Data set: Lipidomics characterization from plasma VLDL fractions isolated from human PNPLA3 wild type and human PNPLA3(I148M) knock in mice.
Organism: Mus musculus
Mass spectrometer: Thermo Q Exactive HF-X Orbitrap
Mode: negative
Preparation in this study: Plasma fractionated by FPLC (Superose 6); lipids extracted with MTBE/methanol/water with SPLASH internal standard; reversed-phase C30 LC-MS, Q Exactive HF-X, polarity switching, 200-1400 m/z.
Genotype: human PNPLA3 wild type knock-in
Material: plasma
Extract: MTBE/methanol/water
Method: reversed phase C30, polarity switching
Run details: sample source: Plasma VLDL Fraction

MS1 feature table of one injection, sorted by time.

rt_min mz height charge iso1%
21.52 620.864 1.2e5 - -
21.52 608.847 1.0e5 - -
21.52 604.851 8.5e4 - -
21.53 401.926 8.3e4 - -
21.55 257.940 1.5e5 - -
21.55 365.135 7.9e4 - -
21.56 344.091 1.1e5 - -
21.56 514.894 8.3e4 - -
21.56 485.162 6.8e4 - -
21.56 356.982 5.5e4 - -
21.58 384.948 1.5e5 - -
21.58 317.966 9.8e4 - -
21.58 798.607 8.9e4 - -
21.58 362.876 8.2e4 - -
21.59 814.602 1.5e5 - -
21.59 346.997 9.7e4 - -
21.59 838.949 8.6e4 - -
21.61 472.936 1.1e5 - -
21.62 731.624 9.5e4 - -
21.62 446.906 9.3e4 - -
21.62 342.053 8.8e4 - -
21.62 257.126 8.1e4 - -
21.62 460.892 5.8e4 - -
21.64 586.838 1.1e5 - -
21.64 489.931 8.8e4 - -
21.64 486.952 8.5e4 - -
21.64 213.099 6.2e4 - -
21.65 538.861 2.1e5 - -
21.65 484.955 1.4e5 - -
21.65 229.050 1.3e5 - -
21.65 442.895 1.2e5 - -
21.65 588.835 1.0e5 - -
21.65 204.970 9.0e4 - -
21.65 535.936 7.7e4 - -
21.67 249.009 1.8e5 - -
21.67 224.816 1.4e5 - -
21.67 212.988 8.5e4 - -
21.67 471.405 8.5e4 - -
21.67 469.914 7.3e4 - -
21.67 276.104 7.1e4 - -
21.67 362.942 6.9e4 - -
21.68 428.964 2.1e5 - -
21.68 696.659 1.2e5 - -
21.68 458.895 1.2e5 - -
21.68 399.150 1.2e5 - -
21.68 225.897 1.2e5 - -
21.68 490.859 9.0e4 - -
21.68 393.130 8.8e4 - -
21.68 854.961 8.7e4 - -
21.70 386.130 1.2e5 - -
21.70 333.938 9.7e4 - -
21.70 286.116 9.0e4 - -
21.70 574.884 8.9e4 - -
21.70 331.113 8.7e4 - -
21.70 249.214 8.5e4 - -
21.70 472.912 6.7e4 - -
21.71 736.586 1.2e5 - -
21.71 510.882 8.7e4 - -
21.71 542.486 6.5e4 - -
21.71 506.873 6.1e4 - -
21.72 421.942 1.1e5 - -
21.72 230.041 1.0e5 - -
21.72 262.990 1.0e5 - -
21.72 384.083 9.9e4 - -
21.72 327.093 9.1e4 - -
21.72 467.948 8.8e4 - -
21.72 702.588 8.3e4 - -
21.74 594.964 1.0e5 - -
21.74 243.117 7.5e4 - -
21.74 362.876 7.5e4 - -
21.74 807.781 6.0e4 - -
21.74 361.149 5.6e4 - -
21.75 429.136 5.8e4 - -
21.75 663.667 4.9e4 - -
21.77 572.888 1.3e5 - -
21.77 584.906 1.2e5 - -
21.77 314.109 1.0e5 - -
21.77 568.892 8.0e4 - -
21.77 282.087 7.1e4 - -
21.77 237.088 5.4e4 - -
21.80 224.812 1.5e5 - -
21.80 348.870 1.4e5 - -
21.80 313.047 1.2e5 - -
21.80 285.968 8.2e4 - -
21.81 248.730 1.3e5 - -
21.81 262.075 1.1e5 - -
21.81 247.094 1.0e5 - -
21.81 229.108 7.7e4 - -
21.81 212.910 6.6e4 - -
21.83 606.849 9.8e4 - -
21.83 840.948 6.9e4 - -
21.84 620.864 8.0e4 - -
21.86 625.577 9.1e4 - -
21.86 556.871 8.6e4 - -
21.86 793.630 8.3e4 - -
21.87 344.091 9.2e4 - -
21.87 421.942 7.6e4 - -
21.89 719.587 9.6e4 - -
21.89 402.985 6.9e4 - -
21.90 269.140 9.4e4 - -
